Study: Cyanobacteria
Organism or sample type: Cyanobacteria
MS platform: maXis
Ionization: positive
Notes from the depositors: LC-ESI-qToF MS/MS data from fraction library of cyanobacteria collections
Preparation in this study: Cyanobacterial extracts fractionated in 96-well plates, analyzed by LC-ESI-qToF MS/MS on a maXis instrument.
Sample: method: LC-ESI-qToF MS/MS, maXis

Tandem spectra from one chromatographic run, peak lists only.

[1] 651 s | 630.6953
strong (>30%): 158.960 191.145 200.127 226.876 226.948 362.923 381.189 430.914 598.894 627.370 627.521 628.524
medium (5-30%): 90.970 173.075 180.065 191.112 318.268 486.356

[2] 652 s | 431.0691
strong (>30%): 226.952
medium (5-30%): 123.114 158.963 188.104 216.922 224.044 227.955 252.877 294.940 298.025 320.860 362.918 384.299 415.259 428.306 429.171 429.243 429.322

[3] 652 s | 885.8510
strong (>30%): 817.539 818.552
medium (5-30%): 175.100 226.952 251.179 270.980 299.072 313.267 474.114 476.339 497.309 502.354 537.301 815.517 839.503 840.553 881.591 882.597

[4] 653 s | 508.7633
strong (>30%): 284.337 439.151 441.297 442.298 506.317
medium (5-30%): 189.086 191.105 211.208 226.952 257.303 341.209 381.158 440.315 463.248 464.525 489.804 494.461 506.576

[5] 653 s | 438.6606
strong (>30%): 144.101 172.116 183.168 215.252 217.107 232.980 243.952 292.140 315.161 336.266 350.362 353.392 364.668 371.168 388.237 389.308 436.241 437.123

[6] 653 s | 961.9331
strong (>30%): 131.011 158.965 205.085 226.953 295.109 441.300 499.264 522.602 635.897 659.367 660.368 705.464 708.864 739.402 879.594 880.576 957.638 959.671

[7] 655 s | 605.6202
strong (>30%): 603.454
medium (5-30%): 151.073 173.073 207.064 227.969 237.104 261.217 306.304 364.907 374.309 401.933 469.938 573.338 586.495 587.508 589.849 591.401 603.336

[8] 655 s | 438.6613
strong (>30%): 156.183 156.982 184.887 215.254 217.103 225.115 226.960 242.282 271.317 273.060 305.010 315.111 315.154 369.126 372.099 395.297 424.424 436.743

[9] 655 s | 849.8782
strong (>30%): 131.978 226.949 241.076 259.078 279.085 375.256 376.249 429.328 497.309 508.396 593.332 594.331 781.591 831.576 845.603 846.613 847.509 847.611

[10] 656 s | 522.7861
strong (>30%): 184.890 270.316 480.511 520.579
medium (5-30%): 284.306 455.323

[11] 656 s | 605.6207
strong (>30%): 147.118 197.080 225.075 265.968 307.081 321.128 493.279 494.281 545.375 603.398 603.453
medium (5-30%): 249.143 255.289 404.914 433.249 458.983 507.795 537.315

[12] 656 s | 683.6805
strong (>30%): 129.990 174.058 186.085 226.952 233.080 244.133 262.138 280.948 297.280 300.965 305.174 314.842 487.815 513.271 547.351 613.335 681.375 681.618
